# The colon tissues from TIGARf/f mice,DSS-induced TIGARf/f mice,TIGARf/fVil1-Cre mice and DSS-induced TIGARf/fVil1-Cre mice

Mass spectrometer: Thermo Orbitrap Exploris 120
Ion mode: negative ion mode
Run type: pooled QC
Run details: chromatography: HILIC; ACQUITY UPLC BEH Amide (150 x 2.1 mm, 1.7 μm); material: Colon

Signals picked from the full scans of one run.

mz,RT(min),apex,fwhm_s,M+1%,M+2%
624.829,5.61,1.5e5,4,-,-
720.808,5.61,1.3e5,4,26,101
788.786,5.61,1.3e5,4,-,-
1016.736,5.61,1.3e5,4,-,-
1026.762,5.61,1.1e5,2,-,-
433.906,5.61,1.1e5,3,-,-
928.834,5.61,1.1e5,4,-,-
531.883,5.61,9.7e4,3,-,-
927.788,5.61,8.6e4,3,-,-
428.875,5.61,7.8e4,4,-,-
420.931,5.61,7.2e4,5,-,-
1023.760,5.61,7.2e4,2,-,-
749.820,5.61,7.0e4,5,-,-
536.922,5.61,6.6e4,5,-,-
431.927,5.61,6.6e4,4,41,-
529.904,5.61,6.3e4,4,-,-
976.774,5.61,6.1e4,3,-,-
1031.793,5.61,5.1e4,3,-,-
804.812,5.61,4.9e4,5,-,-
451.946,5.61,4.9e4,3,-,-
577.889,5.61,4.6e4,4,-,-
530.903,5.61,4.6e4,4,-,-
802.813,5.61,4.4e4,6,-,-
832.810,5.61,4.2e4,3,-,-
907.817,5.61,4.1e4,2,-,-
773.842,5.61,3.9e4,3,-,-
675.865,5.61,3.9e4,5,-,-
608.859,5.61,3.8e4,6,-,-
734.834,5.61,3.6e4,2,-,-
634.898,5.62,1.3e5,4,-,-
920.757,5.62,6.6e4,4,-,-
616.887,5.62,5.9e4,5,-,-
1026.811,5.62,5.9e4,4,-,-
704.835,5.62,5.5e4,6,-,-
949.744,5.62,4.7e4,4,-,-
518.909,5.62,4.1e4,5,-,-
438.944,5.62,3.7e4,5,-,-
618.884,5.62,3.4e4,4,-,-
496.958,5.62,3.4e4,32,-,-
492.854,5.62,3.3e4,4,-,-
770.773,5.62,2.4e4,4,-,-
866.791,5.63,2.2e5,6,25,56
964.767,5.63,1.7e5,6,-,-
966.768,5.63,1.1e5,6,29,-
788.889,5.63,5.9e4,6,-,-
1008.838,5.63,4.5e4,5,-,-
870.791,5.63,3.7e4,5,-,-
900.789,5.63,3.7e4,5,-,-
902.787,5.63,2.9e4,5,-,-
768.813,5.64,2.3e5,3,16,52
810.881,5.64,2.2e5,4,24,47
670.837,5.64,2.1e5,4,-,-
908.859,5.64,1.3e5,3,-,-
572.860,5.64,1.1e5,7,-,-
672.835,5.64,9.6e4,6,-,-
910.861,5.64,8.2e4,5,-,-
1006.835,5.64,7.2e4,6,-,-
437.923,5.64,6.3e4,7,-,-
592.937,5.64,5.6e4,7,-,-
1046.772,5.64,5.5e4,6,-,-
588.891,5.64,5.0e4,7,-,-
633.875,5.64,4.5e4,2,-,-
490.914,5.64,4.3e4,7,-,-
574.858,5.64,3.9e4,7,-,-
990.861,5.64,3.3e4,2,-,-
435.359,5.65,1.7e5,4,30,-
407.328,5.65,1.4e5,4,26,-
467.349,5.65,1.3e5,4,28,-
598.954,5.65,1.3e5,6,-,-
500.977,5.65,1.1e5,7,16,15
752.840,5.65,1.1e5,3,18,52
696.931,5.65,1.1e5,3,-,-
850.817,5.65,1.0e5,4,21,59
948.795,5.65,9.1e4,4,-,-
654.863,5.65,8.9e4,5,18,34
794.908,5.65,7.8e4,2,-,-
950.795,5.65,5.0e4,2,-,-
892.885,5.65,4.9e4,2,-,-
392.937,5.65,4.4e4,7,-,-
535.900,5.65,4.4e4,2,-,-
932.821,5.65,4.2e4,4,-,-
698.930,5.65,3.7e4,2,-,-
600.953,5.65,3.7e4,5,-,-
1030.798,5.65,3.6e4,3,-,-
451.354,5.65,3.1e4,3,-,-
590.885,5.65,3.0e4,3,-,-
474.882,5.65,2.9e4,2,-,-
421.343,5.65,2.8e4,3,-,-
481.364,5.65,2.8e4,4,40,-
796.909,5.65,2.6e4,2,-,-
500.247,5.65,2.4e4,3,-,-
418.085,5.65,2.4e4,2,-,-
523.412,5.65,2.4e4,3,-,-
458.909,5.65,2.4e4,6,-,-
478.365,5.65,2.4e4,3,-,-
617.902,5.65,2.3e4,6,-,-
423.322,5.65,2.3e4,4,-,-
572.918,5.65,2.2e4,6,-,-
674.938,5.65,2.0e4,5,-,-
537.403,5.66,7.4e4,3,-,-
439.317,5.66,6.4e4,4,32,-
556.886,5.66,5.1e4,6,-,-
834.844,5.66,4.8e4,5,-,-
654.038,5.66,4.2e4,2,-,-
752.014,5.66,4.1e4,2,-,-
737.518,5.66,4.0e4,4,44,-
511.375,5.66,3.3e4,4,-,-
931.994,5.66,2.8e4,2,-,-
836.845,5.66,2.8e4,4,-,-
934.823,5.66,2.4e4,3,-,-
474.940,5.66,1.9e4,6,-,-
736.041,5.67,6.8e4,2,-,-
638.064,5.67,6.2e4,3,-,-
720.067,5.67,5.8e4,3,22,-
556.061,5.67,5.5e4,2,-,-
818.044,5.67,5.2e4,3,28,-
540.087,5.67,5.0e4,3,-,-
441.301,5.67,5.0e4,38,-,-
834.018,5.67,4.7e4,2,-,-
425.305,5.67,4.6e4,7,24,-
613.463,5.67,4.2e4,6,45,-
857.979,5.67,3.9e4,2,-,-
916.021,5.67,3.9e4,2,-,-
955.956,5.67,3.6e4,3,-,-
956.668,5.67,3.2e4,3,46,49
939.982,5.67,3.2e4,2,-,-
743.203,5.67,3.2e4,2,-,-
873.953,5.67,3.1e4,2,-,-
971.930,5.67,2.6e4,2,-,-
775.975,5.67,2.5e4,2,-,-
457.296,5.67,2.3e4,7,-,-
998.023,5.67,2.1e4,2,-,-
1013.998,5.67,2.1e4,2,-,-
622.090,5.68,3.6e4,2,-,-
842.005,5.68,3.5e4,2,22,-
983.684,5.68,3.2e4,4,57,-
760.001,5.68,3.1e4,2,-,-
802.070,5.68,2.9e4,2,-,-
704.093,5.68,2.5e4,3,-,-
900.047,5.68,2.2e4,2,-,-
744.027,5.68,2.0e4,3,-,-
423.290,5.68,2.0e4,7,-,-
427.285,5.69,3.3e4,7,-,-
826.031,5.69,2.3e4,2,-,-
924.009,5.69,2.0e4,2,-,-
498.355,5.69,1.1e5,6,29,-
736.866,5.69,5.3e4,6,-,-
470.323,5.69,4.8e4,6,-,-
916.847,5.69,2.3e4,6,-,-
738.865,5.69,2.2e4,5,-,-
638.889,5.70,5.8e4,6,17,30
478.986,5.70,4.2e4,6,-,-
421.948,5.70,2.5e4,6,-,-
403.000,5.70,1.4e5,7,-,-
818.870,5.70,4.4e4,6,18,37
778.933,5.70,2.4e4,6,-,-
720.892,5.71,6.5e4,4,-,-
680.957,5.71,5.4e4,6,20,22
802.896,5.71,4.6e4,4,22,34
540.912,5.71,3.8e4,6,16,26
622.915,5.71,5.9e4,4,-,-
514.349,5.71,1.9e4,6,-,-
582.980,5.72,7.9e4,5,-,-
442.935,5.72,2.6e4,4,-,-
900.874,5.72,2.6e4,4,-,-
722.891,5.72,2.1e4,5,-,-
463.011,5.72,4.3e4,4,15,-
884.899,5.72,2.8e4,3,-,-
458.966,5.72,2.2e4,4,-,-
606.941,5.73,4.5e4,3,16,18
688.944,5.73,4.2e4,3,14,18
770.947,5.73,2.7e4,2,-,-
762.959,5.73,2.5e4,5,-,-
405.974,5.73,2.1e4,4,-,-
485.003,5.73,7.3e4,5,15,11
704.918,5.73,5.7e4,4,-,-
567.006,5.73,5.5e4,4,18,11
664.983,5.73,5.1e4,4,17,17
469.029,5.73,4.8e4,3,14,-
786.921,5.73,4.0e4,3,24,29
524.938,5.73,3.2e4,4,-,-
426.961,5.73,3.1e4,4,-,-
649.009,5.73,2.9e4,3,18,-
746.986,5.73,2.1e4,4,-,-
410.987,5.73,2.0e4,3,-,-
868.925,5.73,2.0e4,3,29,31
763.570,5.74,3.0e4,3,-,-
551.032,5.74,2.0e4,3,-,-
467.993,5.75,7.2e4,1,-,-
483.967,5.75,5.5e4,1,-,-
565.970,5.75,4.5e4,1,-,-
452.019,5.75,4.4e4,1,-,-
549.996,5.75,4.3e4,1,-,-
647.973,5.75,4.2e4,1,-,-
631.999,5.75,2.9e4,1,-,-
646.937,5.75,2.8e4,1,-,-
728.938,5.75,2.7e4,1,-,-
663.948,5.75,2.6e4,1,-,-
581.944,5.75,2.1e4,1,-,-
515.977,5.75,1.5e5,2,-,-
